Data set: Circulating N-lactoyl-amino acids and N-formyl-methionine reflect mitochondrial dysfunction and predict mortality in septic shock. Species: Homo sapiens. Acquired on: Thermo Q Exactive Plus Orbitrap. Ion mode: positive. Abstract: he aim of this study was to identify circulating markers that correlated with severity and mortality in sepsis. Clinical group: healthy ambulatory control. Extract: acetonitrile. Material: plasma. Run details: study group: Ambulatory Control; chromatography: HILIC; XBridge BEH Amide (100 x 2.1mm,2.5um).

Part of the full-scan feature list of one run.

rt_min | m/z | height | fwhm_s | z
6.86 | 663.830 | 6.9e4 | 7 | -
6.86 | 727.029 | 6.6e4 | 13 | -
6.86 | 263.124 | 6.2e4 | 24 | -
6.86 | 166.086 | 3.8e4 | 21 | -
6.86 | 290.106 | 3.5e4 | 7 | -
6.86 | 76.039 | 3.4e4 | 72 | -
6.88 | 337.062 | 8.5e5 | 26 | -
6.88 | 375.008 | 5.8e5 | 20 | 1
6.88 | 128.953 | 5.7e5 | 7 | -
6.88 | 329.201 | 3.5e5 | 5 | -
6.88 | 451.167 | 3.0e5 | 6 | 1
6.88 | 323.181 | 2.6e5 | 6 | -
6.88 | 337.142 | 2.5e5 | 19 | -
6.88 | 99.055 | 1.9e5 | 106 | -
6.88 | 125.071 | 1.7e5 | 79 | -
6.88 | 791.799 | 1.5e5 | 6 | -
6.88 | 689.082 | 1.3e5 | 16 | -
6.88 | 215.016 | 1.3e5 | 34 | -
6.88 | 660.168 | 1.1e5 | 8 | -
6.88 | 315.001 | 1.0e5 | 11 | -
6.88 | 346.131 | 6.2e4 | 10 | -
6.88 | 357.207 | 5.9e4 | 5 | -
6.88 | 194.102 | 5.9e4 | 225 | -
6.88 | 312.156 | 5.2e4 | 8 | -
6.88 | 315.459 | 4.7e4 | 7 | -
6.88 | 154.061 | 4.5e4 | 17 | -
6.88 | 348.070 | 4.4e4 | 20 | -
6.88 | 104.107 | 3.8e4 | 45 | -
6.90 | 282.058 | 6.1e5 | 8 | 1
6.90 | 473.149 | 5.6e5 | 5 | 1
6.90 | 74.096 | 3.3e5 | 75 | -
6.90 | 317.056 | 3.0e5 | 191 | -
6.90 | 451.203 | 2.2e5 | 7 | 1
6.90 | 381.026 | 1.3e5 | 32 | -
6.90 | 660.000 | 1.0e5 | 5 | -
6.90 | 109.060 | 1.0e5 | 38 | -
6.90 | 148.061 | 9.5e4 | 24 | -
6.90 | 174.087 | 8.2e4 | 36 | -
6.90 | 250.111 | 7.3e4 | 16 | -
6.90 | 435.028 | 6.9e4 | 12 | -
6.90 | 122.096 | 4.0e4 | 20 | -
6.90 | 170.081 | 3.7e4 | 24 | -
6.90 | 78.046 | 3.6e4 | 18 | -
6.90 | 545.053 | 3.2e4 | 10 | -
6.92 | 396.990 | 1.8e5 | 19 | -
6.92 | 90.055 | 1.5e5 | 81 | -
6.92 | 156.070 | 1.2e5 | 10 | -
6.92 | 478.992 | 7.4e4 | 18 | -
6.92 | 226.107 | 4.2e4 | 12 | -
6.92 | 355.011 | 3.7e4 | 22 | -
6.94 | 84.044 | 4.7e5 | 62 | -
6.94 | 359.043 | 3.5e5 | 36 | 1
6.94 | 120.066 | 3.1e5 | 21 | -
6.94 | 124.087 | 2.4e5 | 85 | -
6.94 | 93.065 | 2.0e5 | 70 | -
6.94 | 129.102 | 1.8e5 | 10 | -
6.94 | 176.103 | 1.8e5 | 21 | -
6.94 | 342.188 | 1.4e5 | 5 | -
6.94 | 232.140 | 9.1e4 | 7 | -
6.94 | 315.263 | 8.9e4 | 12 | -
6.94 | 132.077 | 8.6e4 | 46 | -
6.94 | 457.010 | 8.5e4 | 14 | -
6.94 | 711.064 | 7.8e4 | 14 | -
6.94 | 324.149 | 7.6e4 | 27 | -
6.94 | 387.151 | 6.7e4 | 10 | -
6.94 | 436.983 | 6.2e4 | 12 | -
6.94 | 390.982 | 6.0e4 | 18 | -
6.94 | 318.130 | 5.9e4 | 25 | -
6.94 | 359.031 | 5.0e4 | 20 | -
6.94 | 271.090 | 4.6e4 | 16 | -
6.94 | 377.146 | 4.6e4 | 18 | -
6.94 | 360.128 | 4.6e4 | 16 | -
6.94 | 87.046 | 4.3e4 | 76 | -
6.94 | 457.161 | 4.3e4 | 32 | -
6.94 | 673.117 | 4.2e4 | 16 | -
6.94 | 290.269 | 3.9e4 | 273 | -
6.94 | 412.964 | 3.7e4 | 28 | -
6.94 | 85.028 | 3.5e4 | 13 | -
6.94 | 720.011 | 3.3e4 | 25 | -
6.94 | 148.073 | 3.2e4 | 22 | -
6.96 | 295.150 | 5.0e5 | 7 | 1
6.96 | 301.170 | 4.6e5 | 7 | -
6.96 | 527.158 | 2.6e5 | 6 | 1
6.96 | 257.074 | 2.5e5 | 17 | -
6.96 | 522.203 | 2.1e5 | 7 | 1
6.96 | 205.118 | 1.4e5 | 36 | -
6.96 | 227.064 | 1.1e5 | 18 | -
6.96 | 211.069 | 1.0e5 | 10 | -
6.96 | 198.037 | 7.8e4 | 20 | -
6.96 | 263.056 | 7.1e4 | 68 | -
6.96 | 289.071 | 6.7e4 | 71 | -
6.96 | 403.008 | 6.0e4 | 26 | -
6.96 | 325.113 | 4.4e4 | 8 | -
6.96 | 263.038 | 4.3e4 | 61 | -
6.96 | 334.137 | 4.2e4 | 49 | -
6.96 | 259.061 | 3.6e4 | 17 | -
6.96 | 733.045 | 3.6e4 | 12 | -
6.96 | 202.107 | 3.2e4 | 30 | -
6.98 | 331.147 | 1.3e5 | 10 | -
6.98 | 543.132 | 8.0e4 | 9 | -
